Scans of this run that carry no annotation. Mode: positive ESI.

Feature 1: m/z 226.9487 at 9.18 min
87.0426:3 90.9764:100 144.0957:3 158.9629:28 167.1798:3 170.9943:2 185.1034:3

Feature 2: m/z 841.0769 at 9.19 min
87.0442:73 158.9625:14 226.9483:31 229.1444:15 467.2353:13 634.8793:13 792.0311:19 792.5353:24 820.5480:100 821.0542:88 821.5471:38 822.0528:14 822.5685:13 841.0793:64

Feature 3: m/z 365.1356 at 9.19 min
90.9770:13 104.0225:1 147.0408:1 158.9641:9 159.9672:1 184.8890:3 226.9516:9 227.9490:2 243.0929:1 252.8691:1 322.9673:1 362.2326:1 363.2484:4 365.1351:100

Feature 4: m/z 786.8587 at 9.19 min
158.9626:9 226.9519:11 764.1928:58 764.5264:100 764.6273:5 764.8640:60 765.1896:19 765.5298:10 765.8661:8 782.8730:6 783.2007:19 783.5552:11 783.8604:12 784.1910:7

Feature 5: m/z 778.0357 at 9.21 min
97.9687:9 164.9233:8 175.0364:8 191.0706:8 200.9533:21 226.9494:9 284.8206:8 320.8736:9 485.3305:9 729.0247:8 773.8793:18 776.0570:11 776.5262:14 778.0412:100

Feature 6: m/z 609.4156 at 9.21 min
87.0442:12 90.9751:11 197.1224:6 200.9563:7 286.8568:9 336.9297:7 337.1137:12 346.7789:7 472.8911:7 515.8865:8 590.0605:22 590.3334:8 590.3974:24 609.4125:100

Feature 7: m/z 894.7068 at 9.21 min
90.9785:6 158.9651:7 184.8927:5 186.9099:4 226.9511:13 252.8706:5 488.7799:5 501.3254:3 748.4137:3 835.5852:4 859.0947:5 860.0603:3 891.6562:3 894.7017:100

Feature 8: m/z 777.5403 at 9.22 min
90.9771:3 226.9499:11 540.8863:4 773.5215:4 773.8556:5 774.0646:3 774.1882:4 774.5255:4 774.8549:4 775.0680:5 775.1519:3 775.5158:3 775.5858:4 777.5358:100

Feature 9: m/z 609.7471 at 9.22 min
117.0926:10 158.9676:8 184.8885:14 186.1260:7 196.0019:8 226.9554:9 247.8352:10 273.1901:8 336.9258:9 590.0616:13 590.3972:7 607.4263:8 607.5026:9 609.7474:100

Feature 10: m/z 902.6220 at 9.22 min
226.9489:24 362.9203:7 430.9047:6 587.5464:7 873.5995:26 874.0957:19 874.6045:8 880.6030:6 899.6168:7 899.9266:6 900.1677:7 900.6531:7 900.9561:6 902.6254:100

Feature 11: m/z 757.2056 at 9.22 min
87.0445:73 99.0803:92 175.1315:78 215.1501:60 226.9504:77 247.8286:62 248.1644:66 305.8717:89 438.2859:83 467.3052:94 496.3320:100 525.8558:97 583.3971:67 737.5037:95

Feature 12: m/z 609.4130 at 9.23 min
90.9766:2 132.9883:2 158.9586:2 184.8897:4 226.9488:8 239.1436:2 244.1673:3 337.1048:4 456.2625:2 564.1124:2 588.9108:2 590.0743:2 607.5391:2 609.4144:100

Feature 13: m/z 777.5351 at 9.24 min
90.9755:5 216.9241:4 226.9552:5 286.1849:4 337.0940:5 363.2407:3 404.9151:3 749.0212:3 756.5264:3 773.8630:3 774.1967:7 775.0538:10 775.5379:5 777.5344:100

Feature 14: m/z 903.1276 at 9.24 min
226.9500:28 363.9386:6 430.9221:8 498.9261:5 873.6094:12 874.5972:7 880.6021:12 899.6288:10 899.9693:9 900.1389:9 900.6260:8 901.1497:8 901.6075:23 903.1228:100

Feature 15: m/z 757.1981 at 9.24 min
99.0798:46 117.0904:42 175.1335:56 197.1163:45 389.2481:55 409.2675:100 438.2806:58 447.2902:70 467.3089:63 496.8320:38 525.3533:48 526.3609:44 621.4269:56 737.4987:51

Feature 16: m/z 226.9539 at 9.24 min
90.9759:100 91.9789:5 128.1448:3 158.9664:39 159.9695:3 176.9737:4 184.1995:3 208.1363:3 226.9531:2

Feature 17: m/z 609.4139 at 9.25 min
87.0443:2 117.0908:4 139.0724:2 186.1208:2 215.1442:3 226.9506:3 244.1683:2 247.8274:2 336.9307:3 389.2516:2 404.9143:4 563.3852:2 607.5198:2 609.4116:100

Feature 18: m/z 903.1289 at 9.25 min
158.9637:6 226.9491:12 362.9301:4 880.2779:3 880.6002:5 880.9405:3 881.2708:5 899.6346:6 899.9648:4 900.1571:5 900.6599:6 901.1511:3 901.6146:19 903.1260:100

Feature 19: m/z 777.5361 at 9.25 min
100.0844:4 200.9539:4 226.9543:7 293.2020:3 552.8492:2 719.8746:3 757.0443:2 758.5251:5 773.8586:4 774.1870:8 774.4937:3 775.0598:8 775.5524:8 777.5378:100

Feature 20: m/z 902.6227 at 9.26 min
226.9532:6 362.9243:2 430.9091:2 872.5815:2 873.6192:2 880.2761:5 880.6315:3 880.9445:3 899.2806:2 899.6086:4 899.9526:2 900.1470:6 900.6475:4 902.6258:100

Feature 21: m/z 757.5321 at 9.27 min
81.0307:74 99.0797:67 226.9505:65 233.1764:54 247.8297:96 267.1770:73 344.9002:63 371.2367:53 438.2925:90 467.3066:69 496.3291:100 496.8335:60 554.3673:81 737.4992:74

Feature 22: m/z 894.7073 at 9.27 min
81.0333:6 87.0452:6 90.9744:7 117.0915:8 158.9612:9 175.1330:6 215.1478:6 218.9224:5 226.9493:16 302.7121:4 447.3083:5 593.1998:4 814.5250:6 894.7040:100

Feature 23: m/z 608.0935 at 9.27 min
158.9610:55 184.8864:48 200.9526:80 215.1456:92 226.9460:78 337.1129:55 364.2743:53 389.2551:41 503.3326:63 505.3351:44 563.3864:56 585.5325:40 605.3907:100 605.5369:43

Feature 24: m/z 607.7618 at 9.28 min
81.0301:87 117.0895:58 184.8896:47 200.9569:40 216.9204:44 226.9463:53 247.8348:88 267.1773:41 302.2088:39 337.0998:100 604.4236:66 605.3490:54 605.3959:78 605.4177:90

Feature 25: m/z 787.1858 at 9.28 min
184.8915:8 226.9501:30 762.5173:8 764.1917:81 764.5288:100 764.8585:54 765.2014:22 765.5365:20 783.2060:14 783.5381:21 783.8655:13 784.1986:13 785.4409:10 785.5048:38

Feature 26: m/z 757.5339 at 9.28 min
117.0906:73 226.9518:63 273.1846:65 305.8760:63 325.2198:70 345.2351:66 438.2892:86 447.2898:70 467.3078:92 467.8068:65 496.3281:89 554.3735:72 621.4169:87 679.4579:100

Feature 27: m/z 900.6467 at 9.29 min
226.9499:79 430.9200:29 563.3944:29 737.5270:24 795.5408:28 872.5695:44 880.2740:57 880.6100:40 880.9599:26 881.2698:31 896.6914:53 897.6878:23 898.9494:54 900.6415:100

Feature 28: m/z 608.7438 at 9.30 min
117.0914:13 186.1261:13 200.9533:19 226.9519:13 371.2345:13 389.2455:13 409.7755:13 466.7980:13 503.3131:17 505.3309:13 604.4352:16 605.3843:14 606.3874:14 608.7399:100

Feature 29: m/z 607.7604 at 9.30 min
81.0315:70 107.9661:49 184.8880:46 186.1249:66 244.1683:54 247.8320:49 273.1905:64 331.2100:46 336.9307:65 438.7952:48 503.3182:53 553.3706:45 602.4312:58 604.4243:100

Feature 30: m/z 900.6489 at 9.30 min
226.9503:100 362.9314:20 430.9149:24 447.2930:19 505.3530:18 621.4244:21 842.2613:29 872.5837:16 880.6082:32 881.2817:23 895.2892:18 896.7061:25 897.1160:19 900.6561:71

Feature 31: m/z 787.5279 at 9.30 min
158.9627:9 226.9503:19 764.1935:94 764.5250:100 764.7943:8 764.8634:85 765.1902:32 765.5262:18 783.1906:9 783.5472:16 783.8712:35 784.2224:10 785.5154:77 786.0142:53

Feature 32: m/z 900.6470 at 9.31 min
226.9507:63 273.1770:23 447.2914:28 795.5444:27 841.9163:46 842.2390:29 853.5773:25 872.5833:66 880.2639:27 880.6180:41 880.9333:32 881.2795:20 897.4803:22 900.6423:100

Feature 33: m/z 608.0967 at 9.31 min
81.0307:82 117.0931:90 175.1357:65 186.1237:59 226.9540:87 233.1755:79 267.1729:87 302.2052:61 305.8749:57 563.3638:57 605.4039:100 605.5190:59

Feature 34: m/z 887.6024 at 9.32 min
90.9766:5 117.0924:10 158.9650:9 215.1454:5 226.9514:15 243.9396:6 293.7071:6 487.3198:6 621.4221:6 764.1909:6 864.5984:6 865.1138:7 885.1008:6 887.5976:100

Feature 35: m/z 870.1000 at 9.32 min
87.0430:35 158.9617:21 226.9503:46 430.9173:27 566.8839:18 692.6476:13 820.5495:23 821.0530:14 826.5719:28 849.5771:78 850.0729:100 850.5896:43 851.0783:27 870.0960:56

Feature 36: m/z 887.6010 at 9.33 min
117.0901:9 226.9481:20 243.9422:7 430.9117:7 447.2916:10 505.3328:7 563.3694:6 679.4601:6 795.5408:5 864.5891:9 865.0988:8 885.1279:6 885.6192:6 887.6002:100

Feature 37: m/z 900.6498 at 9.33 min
117.0883:20 226.9489:90 447.2812:23 505.3364:33 679.4635:30 737.5060:24 795.5530:22 853.5886:19 872.5837:34 873.0882:29 881.2968:21 897.7123:18 899.1317:26 900.6428:100

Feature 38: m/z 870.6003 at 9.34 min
87.0456:44 158.9641:23 226.9515:64 262.2497:12 820.5554:14 822.0494:14 826.5891:18 827.0937:13 849.5693:87 850.0764:99 850.5787:53 851.0960:27 866.6010:19 870.6042:100

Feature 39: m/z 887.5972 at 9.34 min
226.9505:10 244.1609:5 273.1908:5 302.2113:5 331.2355:5 563.3813:7 621.4180:7 807.0449:6 808.0714:5 841.9190:6 864.5942:12 865.0883:10 885.1087:6 887.5970:100

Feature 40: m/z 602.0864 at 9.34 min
81.0327:19 90.9780:21 158.9617:40 175.1321:18 226.9527:100 228.9651:22 267.1766:35 294.9386:19 362.9246:29 380.2430:19 599.0663:24 599.4023:41 599.7368:87 600.0837:25

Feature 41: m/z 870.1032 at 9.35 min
87.0429:52 158.9631:23 226.9506:93 362.9222:22 566.8942:24 710.6843:19 821.0540:58 821.5621:24 827.0862:30 849.5795:89 850.0740:100 850.5813:39 851.6003:19 870.1053:88

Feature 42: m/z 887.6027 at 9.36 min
117.0928:8 175.1272:8 216.9247:7 226.9521:25 505.3400:10 737.4847:7 764.1841:8 835.5787:6 864.1043:7 864.6131:9 865.1052:12 865.5988:8 884.6091:6 887.6028:100

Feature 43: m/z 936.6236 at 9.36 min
158.9768:5 184.8884:5 226.9518:36 320.8621:5 352.9032:5 362.9178:5 430.9123:13 902.6299:100 903.1257:89 903.6320:54 904.1304:23 905.1506:7 932.3576:5 933.6567:7

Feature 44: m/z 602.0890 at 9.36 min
81.0310:23 90.9763:43 158.9655:25 175.1340:20 184.8866:19 200.9526:16 215.1442:22 226.9506:100 294.9382:26 362.9240:45 380.7433:16 599.3937:39 599.7363:72 600.0796:33

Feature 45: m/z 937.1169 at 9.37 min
158.9636:9 226.9528:34 362.9243:15 430.9136:13 880.6215:5 880.9260:6 901.6270:7 902.6246:100 903.1294:73 903.6349:52 904.1263:14 904.6197:6 933.6177:5 933.6517:6

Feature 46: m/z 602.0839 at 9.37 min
81.0304:20 99.0802:11 117.0920:11 158.9641:18 226.9531:100 247.8310:19 313.1930:12 362.9262:12 389.2452:11 447.2943:13 599.3444:10 599.4007:10 599.7379:34 600.0654:16

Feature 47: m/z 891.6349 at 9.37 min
117.0939:10 157.1217:7 186.1231:7 226.9498:12 244.1654:11 836.0962:7 853.5835:8 864.6099:8 887.5260:7 887.5992:67 888.1016:100 888.6126:44 889.1177:22 889.6095:17

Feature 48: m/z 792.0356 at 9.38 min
158.9636:12 200.9555:15 226.9494:40 354.9078:11 420.8839:11 430.9177:12 764.1891:12 764.8624:13 765.2029:28 765.5413:24 765.8713:24 769.0302:11 789.5436:17 792.0394:100

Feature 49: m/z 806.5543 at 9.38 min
158.9624:18 226.9514:88 362.9286:18 430.9119:37 498.8973:15 737.5084:13 764.1868:31 764.5267:28 764.8741:15 786.2627:11 802.5331:17 803.2120:12 803.4663:13 806.5540:100

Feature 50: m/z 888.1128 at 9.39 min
115.0774:9 117.0976:9 215.1495:11 216.9237:8 226.9481:20 244.1662:10 302.2091:14 331.2091:9 607.2497:7 885.5632:15 885.6228:8 886.1312:8 886.5948:12 888.1049:100

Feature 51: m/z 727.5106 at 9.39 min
184.8868:37 226.9511:100 420.8875:43 667.8165:26 685.4387:80 686.4418:29 704.4757:49 713.8769:25 724.2316:42 724.5121:26 724.7628:49 724.8030:31 725.5021:45 725.8167:32

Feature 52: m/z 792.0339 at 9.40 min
226.9521:17 739.4988:4 756.4890:9 764.5312:4 764.8693:8 765.1903:8 765.5347:16 765.8663:7 788.5562:8 788.9109:5 789.0657:12 789.5568:11 790.0677:5 792.0355:100

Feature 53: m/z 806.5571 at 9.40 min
158.9615:8 200.9549:7 226.9499:30 362.9236:12 430.9132:7 498.8828:7 764.1893:6 764.5253:13 764.8635:6 782.8706:15 783.2017:12 783.5302:8 802.6200:7 806.5559:100

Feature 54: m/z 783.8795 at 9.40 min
184.8921:9 226.9478:8 764.1923:100 764.5240:92 764.7484:6 764.8568:51 765.0867:6 765.2014:33 765.5193:12 765.8691:6 779.5228:5 780.5141:8 781.5281:15 783.8744:57

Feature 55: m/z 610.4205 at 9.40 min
186.1189:5 247.8274:8 329.1917:5 409.2569:7 438.2873:5 445.2791:6 447.2942:6 505.3370:8 563.3848:7 575.9991:5 603.3911:5 608.1014:5 608.7426:21 610.4163:100

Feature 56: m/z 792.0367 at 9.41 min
226.9496:16 488.8785:6 764.5291:5 764.8577:8 765.1923:12 765.5333:7 765.8601:9 768.5303:8 769.0330:6 788.8917:6 789.0581:14 789.5477:11 790.0519:7 792.0352:100

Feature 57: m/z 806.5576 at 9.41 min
158.9613:10 226.9510:24 362.9291:7 430.9174:6 498.8984:9 759.5358:6 764.8639:10 765.5441:5 783.8822:9 784.2072:5 802.8831:7 803.8615:6 804.6030:6 806.5623:100

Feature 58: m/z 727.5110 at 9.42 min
184.8867:35 216.9193:25 226.9511:100 250.8740:25 420.8838:51 430.9108:30 592.8077:24 685.4390:83 724.3031:26 724.8183:32 724.9810:28 725.1456:74 725.4838:37 725.8110:26

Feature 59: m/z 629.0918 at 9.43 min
90.9763:9 158.9624:13 226.9513:30 313.1938:5 337.1049:5 353.9132:4 389.2456:6 563.3715:4 567.1202:6 608.7249:6 609.4130:10 609.7410:8 610.0719:8 629.0897:100

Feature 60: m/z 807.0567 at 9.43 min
226.9527:17 362.9432:6 430.9068:6 764.1937:8 764.5220:8 764.8608:10 782.8764:6 783.2056:8 783.5140:9 802.9163:5 804.5629:5 805.0697:6 805.5380:8 807.0602:100

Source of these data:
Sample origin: Homo sapiens
MS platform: maXis
Material: feces
Dataset: Danone fermentation study
Tags: fecal, fermentation, fermented foods
Accession: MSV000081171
